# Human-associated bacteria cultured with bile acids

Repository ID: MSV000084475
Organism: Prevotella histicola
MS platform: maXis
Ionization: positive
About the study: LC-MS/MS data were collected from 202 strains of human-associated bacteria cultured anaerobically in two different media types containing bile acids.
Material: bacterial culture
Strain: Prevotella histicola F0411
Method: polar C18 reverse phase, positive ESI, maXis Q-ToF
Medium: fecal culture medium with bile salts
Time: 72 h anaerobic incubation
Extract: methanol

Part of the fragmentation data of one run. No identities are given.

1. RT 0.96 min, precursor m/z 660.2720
97.030; I=12
98.032; I=3
115.039; I=10
132.102; I=4
133.052; I=4
200.126; I=15
210.112; I=5
211.059; I=3
218.140; I=11
228.123; I=13
246.135; I=100
247.137; I=14
264.144; I=11
342.148; I=3
378.175; I=7
510.217; I=6
596.253; I=4
642.253; I=4

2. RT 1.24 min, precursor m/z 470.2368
86.066; I=32
127.039; I=41
145.084; I=34
147.077; I=100
155.081; I=34
187.111; I=61
204.111; I=36
214.134; I=40
237.738; I=33
292.118; I=44
358.147; I=37
359.190; I=42
362.187; I=43
381.705; I=38
397.200; I=33
427.239; I=46
455.237; I=92
468.222; I=31

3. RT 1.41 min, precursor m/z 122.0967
77.039; I=55
78.041; I=11
78.983; I=5
79.054; I=74
80.048; I=3
81.031; I=10
95.049; I=17
96.995; I=4
103.054; I=99
104.056; I=6
105.045; I=9
105.070; I=100
106.072; I=8

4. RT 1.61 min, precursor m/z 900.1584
116.071; I=41
119.053; I=5
121.065; I=4
136.077; I=34
137.082; I=7
251.174; I=5
262.110; I=14
279.136; I=100
280.141; I=18
333.034; I=5
357.177; I=7
520.149; I=6
546.091; I=5
553.102; I=4
584.148; I=5
607.172; I=5
652.014; I=7
677.131; I=6

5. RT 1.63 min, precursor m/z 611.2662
128.071; I=25
168.104; I=25
186.114; I=22
204.130; I=34
215.135; I=14
244.103; I=16
279.136; I=19
293.150; I=53
294.153; I=31
311.158; I=93
312.157; I=14
329.170; I=100
377.108; I=17
422.185; I=14
450.192; I=32
457.733; I=14
506.224; I=14
611.262; I=16

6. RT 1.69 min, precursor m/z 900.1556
116.072; I=36
121.030; I=3
136.075; I=31
147.046; I=3
177.042; I=3
262.108; I=6
263.118; I=3
279.001; I=3
279.134; I=100
280.137; I=14
308.113; I=3
365.412; I=3
376.186; I=3
528.526; I=4
582.158; I=3
644.002; I=3
688.241; I=3
706.446; I=3

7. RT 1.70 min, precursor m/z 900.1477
92.061; I=3
116.070; I=25
136.076; I=24
234.112; I=5
262.103; I=5
279.063; I=2
279.136; I=100
280.137; I=21
344.080; I=2
370.125; I=2
443.050; I=2
468.223; I=2
471.212; I=3
539.249; I=2
636.144; I=3
638.589; I=2
667.967; I=2
723.543; I=2

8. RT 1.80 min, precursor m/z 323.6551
86.098; I=17
100.077; I=8
109.031; I=8
110.069; I=8
116.075; I=22
120.962; I=9
129.105; I=15
152.073; I=11
175.131; I=10
181.099; I=11
183.151; I=23
211.107; I=12
211.143; I=11
213.125; I=100
248.974; I=9
253.120; I=9
272.132; I=11
312.185; I=8

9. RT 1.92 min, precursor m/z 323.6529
84.044; I=5
86.096; I=7
103.057; I=9
110.072; I=7
112.053; I=5
116.072; I=35
125.065; I=5
163.092; I=6
171.086; I=6
211.141; I=10
213.124; I=100
231.125; I=8
234.996; I=6
250.731; I=5
261.132; I=7
268.139; I=10
285.168; I=10
286.151; I=9

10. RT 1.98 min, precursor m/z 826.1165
132.080; I=3
144.081; I=6
146.062; I=3
163.067; I=2
188.072; I=27
189.077; I=2
205.097; I=13
206.101; I=5
349.043; I=3
540.005; I=3
544.550; I=2
570.584; I=3
622.029; I=100
623.036; I=18
624.036; I=5
644.002; I=2
742.216; I=2
747.012; I=3

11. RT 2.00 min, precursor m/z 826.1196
146.062; I=2
159.089; I=2
188.071; I=37
189.078; I=5
205.098; I=8
280.117; I=2
298.135; I=1
341.028; I=1
404.016; I=1
412.178; I=1
430.167; I=1
520.479; I=1
539.997; I=1
607.557; I=1
621.880; I=1
622.030; I=100
623.036; I=16
624.031; I=3

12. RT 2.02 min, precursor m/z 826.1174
146.062; I=2
159.095; I=2
188.071; I=40
189.072; I=3
205.098; I=17
206.101; I=2
540.012; I=1
622.030; I=100
623.031; I=14
624.033; I=2

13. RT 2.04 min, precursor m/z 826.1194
146.060; I=3
159.090; I=1
188.071; I=30
189.076; I=3
205.098; I=15
206.102; I=2
540.000; I=1
622.029; I=100
623.029; I=11
624.047; I=2

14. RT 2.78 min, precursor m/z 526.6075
86.097; I=15
116.072; I=33
136.076; I=100
181.095; I=12
185.155; I=7
189.084; I=10
190.084; I=7
197.127; I=11
230.161; I=9
275.103; I=7
293.131; I=11
310.225; I=9
312.203; I=7
350.175; I=7
393.193; I=7
434.690; I=7
457.263; I=7
515.786; I=8

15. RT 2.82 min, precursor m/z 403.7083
103.055; I=5
120.081; I=100
121.083; I=9
141.103; I=13
169.098; I=17
217.135; I=21
218.139; I=6
219.151; I=26
220.152; I=14
227.101; I=7
245.114; I=67
247.145; I=31
288.165; I=6
296.159; I=7
318.184; I=14
349.191; I=5
392.198; I=6
401.161; I=7

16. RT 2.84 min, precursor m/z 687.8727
86.097; I=40
213.090; I=22
230.116; I=31
240.101; I=34
241.086; I=27
258.111; I=89
322.183; I=40
340.151; I=34
357.178; I=63
453.248; I=23
596.833; I=26
605.338; I=28
633.178; I=31
662.395; I=29
678.868; I=100
679.366; I=70
680.372; I=32
687.868; I=29

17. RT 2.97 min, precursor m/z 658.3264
84.083; I=2
86.097; I=3
136.077; I=2
169.133; I=3
171.148; I=2
195.112; I=3
199.144; I=11
226.154; I=2
263.140; I=15
284.123; I=4
298.210; I=3
342.179; I=2
360.192; I=100
361.198; I=19
362.193; I=4
395.272; I=2
459.260; I=6
460.265; I=2

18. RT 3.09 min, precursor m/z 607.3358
86.098; I=25
136.075; I=26
154.088; I=16
155.080; I=10
213.086; I=27
230.115; I=100
231.119; I=15
246.138; I=9
337.228; I=21
360.183; I=9
365.216; I=14
366.224; I=12
397.202; I=15
461.816; I=10
484.287; I=13
484.880; I=17
581.340; I=10
594.327; I=18

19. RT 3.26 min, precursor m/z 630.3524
87.100; I=6
110.071; I=7
187.109; I=19
216.101; I=6
223.145; I=6
229.156; I=100
230.163; I=10
244.092; I=10
251.149; I=5
331.181; I=6
337.194; I=5
340.161; I=5
352.973; I=5
405.727; I=5
540.323; I=5
546.256; I=6
571.266; I=8
607.312; I=6

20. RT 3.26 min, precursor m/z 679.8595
86.097; I=19
116.070; I=16
213.157; I=15
217.082; I=13
229.157; I=100
244.089; I=14
295.149; I=14
299.141; I=15
316.150; I=15
322.179; I=15
340.152; I=42
343.690; I=14
376.221; I=21
407.235; I=13
567.345; I=16
609.885; I=14
646.366; I=16
663.403; I=17

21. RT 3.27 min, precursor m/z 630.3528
110.070; I=8
183.149; I=4
187.108; I=24
211.146; I=5
215.104; I=7
216.106; I=3
229.094; I=3
229.156; I=100
230.159; I=20
251.149; I=7
344.145; I=6
365.193; I=3
455.266; I=3
458.185; I=8
459.192; I=3
494.233; I=6
571.273; I=8
607.315; I=4

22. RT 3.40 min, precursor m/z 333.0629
104.053; I=8
115.017; I=4
116.001; I=6
130.066; I=42
131.071; I=4
156.078; I=4
157.077; I=6
159.090; I=7
165.085; I=6
209.025; I=4
228.101; I=6
232.971; I=5
233.062; I=4
244.113; I=5
264.003; I=6
275.073; I=4
284.985; I=8
333.064; I=100

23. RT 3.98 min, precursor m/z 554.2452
101.075; I=1
133.970; I=2
199.104; I=1
226.125; I=1
312.155; I=1
320.969; I=1
392.837; I=1
413.265; I=2
453.162; I=2
454.756; I=1
500.210; I=2
500.813; I=1
518.233; I=3
519.227; I=4
536.236; I=11
537.234; I=8
538.238; I=3
554.246; I=100

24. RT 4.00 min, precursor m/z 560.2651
241.000; I=1
245.130; I=1
276.774; I=1
290.193; I=1
291.117; I=1
306.870; I=1
373.707; I=1
398.143; I=1
417.176; I=1
433.782; I=1
480.712; I=1
530.278; I=1
538.419; I=1
542.251; I=1
549.037; I=2
554.238; I=1
558.241; I=1
560.263; I=100

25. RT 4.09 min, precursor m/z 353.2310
84.962; I=9
107.084; I=7
110.104; I=8
119.085; I=9
125.000; I=10
129.074; I=11
157.100; I=9
197.139; I=7
203.023; I=9
209.129; I=8
220.928; I=7
248.918; I=7
287.090; I=8
293.917; I=9
296.104; I=8
307.244; I=8
334.172; I=7
353.230; I=100

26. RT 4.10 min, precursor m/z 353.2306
118.993; I=9
120.978; I=13
122.027; I=9
168.899; I=9
176.951; I=10
188.093; I=11
196.118; I=9
222.034; I=10
231.124; I=11
243.137; I=11
247.088; I=11
255.134; I=9
259.172; I=11
287.001; I=12
296.102; I=12
307.964; I=10
333.956; I=9
353.228; I=100

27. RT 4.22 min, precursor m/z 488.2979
90.976; I=8
151.071; I=8
217.938; I=9
229.137; I=9
238.930; I=9
263.088; I=12
279.825; I=8
280.720; I=11
298.995; I=8
301.823; I=8
303.803; I=10
304.174; I=9
353.746; I=9
413.271; I=10
425.043; I=10
446.835; I=10
485.331; I=9
488.294; I=100

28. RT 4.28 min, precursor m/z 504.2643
105.069; I=8
176.037; I=7
199.901; I=9
232.922; I=6
243.114; I=5
322.930; I=7
333.264; I=8
351.135; I=5
414.275; I=6
419.122; I=6
422.231; I=6
425.172; I=9
450.263; I=8
457.228; I=6
463.203; I=6
468.242; I=13
486.245; I=18
504.263; I=100

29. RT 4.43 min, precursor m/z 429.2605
86.007; I=8
86.059; I=13
144.983; I=11
164.921; I=8
170.955; I=9
189.057; I=15
201.014; I=11
229.116; I=9
258.032; I=12
294.163; I=12
327.928; I=8
328.878; I=10
334.155; I=11
371.260; I=8
371.869; I=9
389.844; I=9
411.332; I=14
429.256; I=100

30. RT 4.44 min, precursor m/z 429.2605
90.976; I=8
105.070; I=8
119.088; I=12
120.081; I=8
160.123; I=7
188.920; I=7
193.005; I=9
196.128; I=15
212.917; I=7
240.953; I=7
242.967; I=8
252.852; I=8
301.109; I=7
353.246; I=10
359.276; I=11
383.069; I=9
425.274; I=8
429.265; I=100

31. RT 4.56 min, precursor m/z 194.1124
81.038; I=8
84.046; I=6
95.048; I=7
96.080; I=6
107.051; I=34
108.051; I=7
110.059; I=6
118.938; I=6
130.065; I=7
135.044; I=100
136.048; I=11
168.863; I=7
169.951; I=6
171.995; I=6
177.169; I=5
179.092; I=7
183.014; I=6
188.931; I=5

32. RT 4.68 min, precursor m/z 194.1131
83.943; I=7
84.961; I=5
95.053; I=8
98.062; I=6
107.048; I=47
107.932; I=6
109.053; I=6
122.037; I=6
122.065; I=9
129.023; I=7
133.063; I=7
135.044; I=100
136.039; I=5
155.883; I=7
161.118; I=12
163.105; I=5
175.919; I=5
176.924; I=8

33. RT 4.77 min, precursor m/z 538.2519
115.960; I=9
184.073; I=13
198.135; I=12
208.926; I=10
232.911; I=9
286.139; I=11
298.214; I=9
303.118; I=11
317.043; I=13
397.188; I=11
419.041; I=10
431.080; I=9
471.782; I=13
506.227; I=12
520.231; I=18
521.253; I=10
522.230; I=10
538.247; I=100

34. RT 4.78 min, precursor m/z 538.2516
117.999; I=5
128.951; I=7
184.075; I=6
246.116; I=6
283.206; I=7
317.134; I=7
318.150; I=7
329.250; I=6
366.157; I=5
372.986; I=6
446.841; I=7
502.231; I=8
509.112; I=5
520.238; I=19
521.245; I=15
522.232; I=6
532.030; I=9
538.252; I=100

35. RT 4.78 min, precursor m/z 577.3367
84.961; I=12
101.073; I=12
141.071; I=12
203.054; I=13
227.106; I=12
259.948; I=9
264.165; I=10
282.862; I=12
322.896; I=9
344.946; I=11
396.804; I=9
422.807; I=9
523.245; I=12
538.250; I=100
539.247; I=44
556.266; I=16
559.348; I=19
577.342; I=90

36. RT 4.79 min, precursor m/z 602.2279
91.980; I=9
117.995; I=8
231.117; I=10
262.185; I=8
267.191; I=14
321.864; I=8
331.851; I=9
385.799; I=9
446.274; I=7
471.759; I=12
472.092; I=8
478.905; I=10
482.927; I=16
537.124; I=7
544.271; I=100
545.273; I=10
560.224; I=9
578.243; I=19

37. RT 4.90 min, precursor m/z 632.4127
245.154; I=4
337.251; I=4
355.264; I=100
356.268; I=23
357.272; I=3
373.276; I=22
374.278; I=5
410.256; I=2
410.761; I=2
428.270; I=4
431.279; I=9
432.280; I=3
447.242; I=16
448.248; I=4
465.253; I=23
466.258; I=7
483.264; I=6
484.270; I=2

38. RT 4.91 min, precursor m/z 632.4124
319.242; I=3
337.253; I=4
355.263; I=100
356.266; I=35
357.270; I=3
373.274; I=27
374.281; I=5
410.259; I=4
410.759; I=3
428.269; I=4
431.275; I=23
432.278; I=7
437.280; I=2
447.242; I=22
448.245; I=3
465.252; I=21
466.256; I=8
483.262; I=4

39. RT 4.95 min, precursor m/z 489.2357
80.947; I=52
133.103; I=19
144.959; I=15
254.200; I=17
429.232; I=35
430.234; I=18
431.274; I=74
432.281; I=45
434.246; I=18
447.241; I=65
447.334; I=15
448.242; I=18
453.259; I=68
454.267; I=28
456.240; I=17
465.257; I=100
466.258; I=34
483.269; I=27

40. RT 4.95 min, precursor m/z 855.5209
121.073; I=8
312.903; I=7
414.298; I=12
432.283; I=10
447.240; I=25
448.249; I=8
453.259; I=24
454.265; I=9
465.257; I=70
466.256; I=10
483.267; I=20
651.398; I=11
652.349; I=7
660.896; I=8
732.890; I=9
753.491; I=7
810.748; I=8
855.530; I=100

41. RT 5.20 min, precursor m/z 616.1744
90.979; I=17
136.929; I=17
213.014; I=17
230.932; I=17
245.937; I=20
282.866; I=16
351.929; I=19
367.117; I=21
438.867; I=21
455.998; I=18
477.933; I=17
478.997; I=21
510.835; I=22
540.020; I=52
557.164; I=66
558.157; I=25
581.302; I=17
616.182; I=100

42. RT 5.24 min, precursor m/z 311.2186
81.072; I=7
82.067; I=8
129.106; I=8
135.043; I=8
145.051; I=8
153.024; I=9
153.934; I=9
169.164; I=8
171.024; I=8
177.062; I=8
184.076; I=7
194.952; I=10
205.936; I=6
230.901; I=7
248.897; I=6
261.065; I=7
283.059; I=7
311.219; I=100

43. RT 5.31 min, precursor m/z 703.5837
91.057; I=11
120.990; I=8
125.001; I=11
173.016; I=10
184.073; I=100
226.960; I=13
246.096; I=9
254.150; I=14
304.907; I=8
307.021; I=9
326.915; I=9
435.028; I=10
515.010; I=8
547.167; I=8
548.886; I=8
582.252; I=10
600.100; I=10
644.013; I=13

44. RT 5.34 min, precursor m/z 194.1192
76.927; I=5
83.026; I=8
104.009; I=8
105.068; I=11
107.050; I=48
133.105; I=8
135.044; I=100
136.047; I=42
178.923; I=8
184.870; I=10

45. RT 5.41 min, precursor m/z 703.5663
80.945; I=10
83.060; I=23
104.109; I=11
184.074; I=100
236.918; I=9
299.267; I=9
300.268; I=14
329.215; I=9
331.946; I=14
451.022; I=10
465.238; I=10
506.821; I=10
522.860; I=11
569.720; I=11
571.887; I=11
644.061; I=10
657.744; I=10
669.058; I=9

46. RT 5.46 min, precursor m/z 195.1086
80.057; I=9
98.064; I=8
107.050; I=75
118.920; I=8
135.045; I=100
136.045; I=9
147.045; I=9
149.040; I=4
149.120; I=6
167.068; I=10
177.137; I=4

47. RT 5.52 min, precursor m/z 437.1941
87.045; I=5
110.991; I=4
141.974; I=6
162.081; I=3
164.937; I=4
168.928; I=3
236.905; I=3
247.142; I=3
264.867; I=3
266.893; I=3
274.875; I=3
282.315; I=3
303.125; I=8
322.956; I=4
379.200; I=3
412.810; I=3
417.806; I=3
437.192; I=100

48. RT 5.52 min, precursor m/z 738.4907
90.980; I=5
164.923; I=7
200.953; I=6
300.894; I=5
327.912; I=6
330.921; I=7
332.907; I=6
437.193; I=100
438.194; I=26
439.197; I=13
514.217; I=6
533.862; I=5
535.945; I=7
540.961; I=7
541.211; I=7
552.541; I=5
674.626; I=8
687.903; I=6

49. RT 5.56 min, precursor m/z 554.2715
96.080; I=11
133.991; I=12
140.069; I=100
142.060; I=11
216.921; I=11
220.844; I=13
256.888; I=10
279.060; I=10
321.027; I=11
328.981; I=14
345.186; I=14
412.986; I=11
437.195; I=42
438.193; I=26
439.969; I=11
471.188; I=11
515.116; I=10
536.007; I=15

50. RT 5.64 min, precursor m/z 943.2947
86.094; I=6
157.075; I=7
158.967; I=12
226.950; I=10
319.222; I=7
322.273; I=100
323.270; I=11
325.290; I=6
413.187; I=8
452.727; I=7
457.288; I=6
574.945; I=7
598.337; I=7
644.009; I=9
677.226; I=8
768.895; I=7
852.361; I=7
865.453; I=7

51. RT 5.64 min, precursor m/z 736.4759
128.954; I=8
132.986; I=8
146.984; I=7
169.102; I=7
184.075; I=16
219.052; I=7
319.091; I=8
330.924; I=7
437.195; I=100
438.192; I=18
462.930; I=7
466.890; I=8
514.810; I=9
530.320; I=7
543.499; I=9
567.909; I=8
600.936; I=7
622.771; I=10

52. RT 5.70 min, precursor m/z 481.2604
128.956; I=19
136.999; I=10
160.822; I=9
163.075; I=13
167.985; I=7
175.086; I=8
275.104; I=9
278.958; I=7
280.852; I=13
289.049; I=10
336.952; I=12
356.187; I=9
363.891; I=8
410.870; I=16
435.250; I=100
450.103; I=6
460.251; I=13
481.262; I=7

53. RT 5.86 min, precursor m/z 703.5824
86.098; I=12
184.073; I=100
185.070; I=9
264.271; I=10
264.932; I=5
296.880; I=14
357.831; I=7
362.927; I=7
370.845; I=5
372.873; I=5
421.164; I=6
505.248; I=6
510.798; I=5
543.187; I=6
610.122; I=5
628.010; I=7
644.011; I=12
677.137; I=5

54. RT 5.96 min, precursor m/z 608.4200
201.166; I=3
247.169; I=3
275.198; I=3
321.260; I=3
339.269; I=3
357.278; I=100
358.284; I=20
359.285; I=4
394.260; I=5
403.267; I=4
412.268; I=4
412.779; I=6
431.246; I=12
432.246; I=5
449.258; I=25
450.260; I=4
467.272; I=11
468.272; I=3

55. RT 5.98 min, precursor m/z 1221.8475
433.296; I=2
437.266; I=51
438.267; I=13
439.282; I=3
775.531; I=2
793.540; I=1
823.545; I=5
824.543; I=12
825.544; I=14
826.550; I=4
827.522; I=3
827.546; I=3
828.511; I=3
829.556; I=100
830.555; I=48
831.569; I=13
832.507; I=2
832.562; I=2

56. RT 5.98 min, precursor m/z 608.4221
80.948; I=4
163.151; I=4
175.148; I=4
207.139; I=4
213.158; I=3
263.204; I=4
275.200; I=3
357.279; I=100
358.283; I=30
359.292; I=3
360.283; I=3
403.266; I=4
412.270; I=4
431.250; I=19
432.266; I=6
449.259; I=36
450.258; I=5
467.265; I=17

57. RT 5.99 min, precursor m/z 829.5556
357.279; I=4
415.282; I=5
416.284; I=3
433.313; I=3
437.191; I=25
437.265; I=100
438.202; I=9
438.270; I=29
439.270; I=7
440.300; I=3
450.282; I=2
514.767; I=4
601.377; I=3
626.370; I=3
757.504; I=7
825.552; I=4
827.539; I=4
829.567; I=3

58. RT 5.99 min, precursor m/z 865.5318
80.949; I=10
82.946; I=5
263.231; I=5
337.277; I=6
357.280; I=3
416.500; I=3
437.263; I=22
438.262; I=10
471.221; I=3
472.475; I=3
473.240; I=100
473.305; I=3
474.246; I=21
475.242; I=26
476.238; I=12
478.297; I=5
627.397; I=4
823.533; I=4

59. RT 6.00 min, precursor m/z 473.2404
80.947; I=63
82.945; I=18
194.077; I=10
206.917; I=11
250.171; I=9
357.301; I=12
363.174; I=10
414.233; I=14
415.284; I=69
416.293; I=14
431.198; I=12
431.246; I=62
437.261; I=100
438.277; I=26
447.245; I=10
449.259; I=36
454.245; I=10
473.240; I=9

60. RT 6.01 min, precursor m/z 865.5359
80.948; I=26
82.946; I=6
169.129; I=4
199.186; I=4
337.280; I=4
357.279; I=7
415.281; I=5
437.263; I=20
473.241; I=100
473.334; I=4
474.245; I=25
475.235; I=31
476.229; I=5
476.263; I=4
478.281; I=4
640.328; I=4
768.733; I=4
829.544; I=4
